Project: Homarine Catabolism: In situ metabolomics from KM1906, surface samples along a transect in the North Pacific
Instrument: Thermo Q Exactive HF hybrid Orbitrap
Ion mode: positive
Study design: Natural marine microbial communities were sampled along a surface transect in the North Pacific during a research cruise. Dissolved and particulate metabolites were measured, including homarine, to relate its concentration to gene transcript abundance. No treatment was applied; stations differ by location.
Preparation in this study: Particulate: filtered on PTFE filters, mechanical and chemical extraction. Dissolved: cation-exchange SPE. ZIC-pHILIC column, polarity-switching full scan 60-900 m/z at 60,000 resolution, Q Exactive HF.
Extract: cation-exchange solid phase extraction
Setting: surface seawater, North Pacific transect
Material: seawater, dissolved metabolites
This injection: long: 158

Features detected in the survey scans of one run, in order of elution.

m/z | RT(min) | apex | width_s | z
297.898 | 14.63 | 3.9e4 | 8 | -
338.924 | 14.63 | 3.9e4 | 7 | -
264.884 | 14.63 | 3.3e4 | 8 | -
373.950 | 14.63 | 2.8e4 | 19 | -
158.913 | 14.63 | 2.7e4 | 9 | -
460.815 | 14.63 | 2.3e4 | 5 | -
261.943 | 14.63 | 2.2e4 | 9 | -
93.045 | 14.63 | 2.1e4 | 102 | -
303.914 | 14.63 | 1.9e4 | 5 | -
498.855 | 14.64 | 5.0e4 | 9 | 1
378.906 | 14.64 | 4.5e4 | 19 | -
144.934 | 14.64 | 3.0e4 | 9 | -
319.880 | 14.64 | 2.7e4 | 7 | -
520.356 | 14.64 | 2.2e4 | 10 | -
404.819 | 14.64 | 2.0e4 | 5 | -
384.403 | 14.64 | 1.9e4 | 15 | -
502.787 | 14.64 | 1.9e4 | 7 | -
151.097 | 14.64 | 1.8e4 | 106 | -
284.870 | 14.66 | 6.2e4 | 9 | -
240.956 | 14.66 | 5.8e4 | 12 | -
239.923 | 14.66 | 4.6e4 | 10 | -
224.979 | 14.66 | 2.2e4 | 10 | -
354.051 | 14.66 | 1.8e4 | 63 | -
618.804 | 14.66 | 1.7e4 | 5 | -
176.962 | 14.66 | 1.6e4 | 27 | -
89.060 | 14.66 | 1.6e4 | 63 | -
184.047 | 14.66 | 1.6e4 | 13 | -
299.932 | 14.66 | 1.6e4 | 10 | -
199.930 | 14.66 | 1.5e4 | 13 | -
258.968 | 14.66 | 1.5e4 | 6 | -
420.878 | 14.67 | 4.9e4 | 12 | -
300.928 | 14.67 | 3.4e4 | 33 | -
342.900 | 14.67 | 3.1e4 | 8 | -
306.852 | 14.67 | 2.0e4 | 7 | -
354.099 | 14.67 | 1.9e4 | 43 | -
180.894 | 14.69 | 4.3e4 | 8 | -
284.197 | 14.69 | 4.2e4 | 158 | -
313.996 | 14.69 | 3.6e4 | 90 | -
442.860 | 14.69 | 2.0e4 | 18 | -
166.916 | 14.69 | 1.9e4 | 8 | -
198.896 | 14.69 | 1.6e4 | 10 | -
105.074 | 14.70 | 4.0e4 | 120 | -
520.837 | 14.70 | 2.2e4 | 11 | -
116.082 | 14.72 | 1.5e4 | 51 | -
598.815 | 14.72 | 1.5e4 | 12 | -
281.983 | 14.72 | 1.5e4 | 14 | -
204.913 | 14.74 | 5.7e4 | 16 | -
338.886 | 14.74 | 2.7e4 | 8 | -
270.885 | 14.74 | 2.0e4 | 13 | -
295.973 | 14.74 | 1.9e4 | 20 | -
109.065 | 14.77 | 1.7e4 | 140 | -
66.035 | 14.77 | 1.5e4 | 9 | -
202.144 | 14.80 | 1.6e4 | 168 | -
124.041 | 14.80 | 1.6e4 | 25 | -
378.863 | 14.80 | 1.6e4 | 44 | -
261.121 | 14.82 | 2.0e4 | 116 | -
109.076 | 14.82 | 1.8e4 | 103 | -
139.050 | 14.83 | 1.5e4 | 33 | -
105.043 | 14.88 | 3.4e4 | 75 | -
123.081 | 14.88 | 1.5e4 | 10 | -
179.010 | 14.88 | 1.5e4 | 8 | -
186.953 | 14.89 | 2.6e4 | 49 | -
185.117 | 14.89 | 1.9e4 | 72 | -
129.091 | 14.91 | 1.7e4 | 125 | -
314.147 | 14.91 | 1.6e4 | 67 | -
149.117 | 14.91 | 1.6e4 | 40 | -
547.916 | 14.91 | 1.5e4 | 19 | -
208.127 | 14.94 | 1.6e4 | 52 | -
197.154 | 14.97 | 1.5e4 | 18 | -
230.916 | 14.97 | 1.5e4 | 20 | -
208.935 | 14.99 | 2.0e4 | 64 | -
124.041 | 14.99 | 1.8e4 | 22 | -
182.027 | 14.99 | 1.6e4 | 41 | -
178.986 | 15.00 | 2.5e4 | 62 | -
139.988 | 15.02 | 2.5e4 | 75 | -
480.860 | 15.02 | 1.6e4 | 9 | -
227.275 | 15.02 | 1.5e4 | 39 | -
93.070 | 15.04 | 1.6e4 | 24 | -
421.874 | 15.04 | 1.6e4 | 34 | -
128.082 | 15.04 | 1.6e4 | 68 | -
207.018 | 15.05 | 2.7e4 | 34 | -
107.061 | 15.05 | 1.8e4 | 24 | -
70.041 | 15.07 | 1.7e4 | 10 | -
144.081 | 15.07 | 1.6e4 | 30 | -
147.081 | 15.07 | 1.5e4 | 5 | -
375.938 | 15.08 | 1.5e4 | 39 | -
86.097 | 15.11 | 1.7e4 | 18 | -
294.952 | 15.13 | 5.2e4 | 183 | -
129.077 | 15.13 | 3.0e4 | 20 | -
475.894 | 15.13 | 2.9e4 | 29 | -
162.985 | 15.13 | 1.8e4 | 37 | -
200.968 | 15.13 | 1.7e4 | 35 | -
280.900 | 15.13 | 1.6e4 | 34 | -
141.139 | 15.15 | 2.3e4 | 73 | -
211.097 | 15.16 | 2.4e4 | 26 | -
228.105 | 15.16 | 1.6e4 | 10 | -
193.002 | 15.18 | 2.0e4 | 80 | -
108.045 | 15.18 | 1.7e4 | 23 | -
274.910 | 15.20 | 1.5e4 | 75 | -
360.181 | 15.21 | 1.5e4 | 14 | -
213.077 | 15.21 | 1.5e4 | 21 | -
156.991 | 15.24 | 2.1e4 | 64 | -
186.149 | 15.24 | 1.7e4 | 41 | -
104.107 | 15.24 | 1.6e4 | 13 | -
89.108 | 15.26 | 5.2e4 | 185 | -
73.066 | 15.26 | 1.7e4 | 210 | -
214.984 | 15.26 | 1.6e4 | 45 | -
238.035 | 15.26 | 1.5e4 | 16 | -
234.077 | 15.27 | 7.5e4 | 187 | -
335.978 | 15.30 | 2.4e4 | 85 | -
334.090 | 15.30 | 1.9e4 | 31 | -
383.877 | 15.32 | 1.7e4 | 30 | -
143.011 | 15.32 | 1.6e4 | 36 | -
393.958 | 15.34 | 2.1e4 | 26 | -
121.101 | 15.34 | 1.7e4 | 53 | -
240.884 | 15.34 | 1.6e4 | 20 | -
294.973 | 15.38 | 1.8e4 | 49 | -
84.058 | 15.45 | 1.9e4 | 52 | -
369.135 | 15.46 | 1.6e4 | 9 | -
518.902 | 15.48 | 2.2e4 | 128 | -
230.175 | 15.48 | 1.8e4 | 199 | -
479.863 | 15.53 | 2.5e4 | 37 | -
340.348 | 15.53 | 1.6e4 | 31 | -
124.097 | 15.53 | 1.6e4 | 31 | -
500.891 | 15.54 | 2.6e4 | 94 | -
468.942 | 15.54 | 1.7e4 | 28 | -
203.078 | 15.54 | 1.6e4 | 18 | -
552.871 | 15.57 | 2.6e4 | 115 | -
477.869 | 15.57 | 1.6e4 | 32 | -
73.077 | 15.57 | 1.6e4 | 33 | -
416.862 | 15.57 | 1.5e4 | 11 | -
137.057 | 15.59 | 7.4e4 | 6 | -
107.061 | 15.59 | 3.9e4 | 8 | -
126.078 | 15.59 | 2.9e4 | 4 | -
86.097 | 15.59 | 2.9e4 | 19 | -
135.067 | 15.59 | 2.5e4 | 22 | -
120.081 | 15.59 | 2.5e4 | 6 | -
127.087 | 15.59 | 2.1e4 | 21 | -
105.070 | 15.59 | 2.1e4 | 30 | -
179.064 | 15.59 | 2.1e4 | 51 | -
106.972 | 15.59 | 2.1e4 | 182 | -
228.105 | 15.59 | 2.0e4 | 20 | -
108.056 | 15.59 | 1.9e4 | 7 | -
150.128 | 15.59 | 1.9e4 | 15 | -
183.138 | 15.59 | 1.8e4 | 7 | -
134.097 | 15.59 | 1.6e4 | 14 | -
159.022 | 15.60 | 6.4e4 | 9 | -
69.045 | 15.60 | 6.1e4 | 13 | -
123.056 | 15.60 | 5.6e4 | 14 | -
478.866 | 15.60 | 5.5e4 | 176 | -
84.056 | 15.60 | 4.7e4 | 18 | -
127.073 | 15.60 | 4.7e4 | 17 | -
113.046 | 15.60 | 4.2e4 | 7 | -
402.885 | 15.60 | 3.9e4 | 25 | -
70.041 | 15.60 | 3.3e4 | 17 | -
144.081 | 15.60 | 3.2e4 | 8 | -
97.051 | 15.60 | 3.2e4 | 7 | -
136.062 | 15.60 | 2.4e4 | 26 | -
125.082 | 15.60 | 2.1e4 | 10 | -
227.274 | 15.60 | 2.0e4 | 67 | -
84.045 | 15.60 | 1.9e4 | 36 | -
334.090 | 15.60 | 1.9e4 | 78 | -
111.117 | 15.60 | 1.7e4 | 9 | -
84.081 | 15.60 | 1.6e4 | 22 | -
182.027 | 15.60 | 1.6e4 | 32 | -
85.040 | 15.60 | 1.6e4 | 7 | -
157.086 | 15.60 | 1.5e4 | 21 | -
89.060 | 15.65 | 2.2e4 | 21 | -
470.938 | 15.65 | 2.0e4 | 99 | -
208.127 | 15.65 | 1.5e4 | 21 | -
104.107 | 15.65 | 1.5e4 | 28 | -
476.892 | 15.67 | 2.5e4 | 19 | -
140.107 | 15.67 | 1.6e4 | 67 | -
101.108 | 15.67 | 1.5e4 | 50 | -
124.040 | 15.68 | 1.8e4 | 36 | -
77.039 | 15.70 | 3.9e4 | 39 | -
136.076 | 15.70 | 2.2e4 | 41 | -
109.076 | 15.70 | 1.9e4 | 38 | -
75.094 | 15.70 | 1.6e4 | 105 | -
398.913 | 15.71 | 2.9e4 | 40 | -
170.154 | 15.71 | 2.0e4 | 21 | -
112.087 | 15.71 | 1.8e4 | 63 | -
153.128 | 15.71 | 1.5e4 | 11 | -
340.268 | 15.73 | 1.7e4 | 79 | -
111.040 | 15.73 | 1.6e4 | 12 | -
333.056 | 15.76 | 1.9e4 | 26 | -
280.900 | 15.76 | 1.6e4 | 27 | -
469.939 | 15.79 | 5.4e4 | 169 | -
578.868 | 15.79 | 2.4e4 | 157 | -
392.960 | 15.81 | 3.3e4 | 167 | -
261.144 | 15.81 | 2.0e4 | 20 | -
211.169 | 15.81 | 1.5e4 | 15 | -
211.062 | 15.82 | 1.5e4 | 6 | -
382.877 | 15.84 | 5.8e4 | 178 | 1
323.910 | 15.84 | 2.3e4 | 15 | -
227.201 | 15.85 | 1.6e4 | 14 | -
230.248 | 15.85 | 1.5e4 | 14 | -
172.133 | 15.85 | 1.5e4 | 7 | -
139.050 | 15.85 | 1.5e4 | 10 | -
480.860 | 15.88 | 1.6e4 | 22 | -
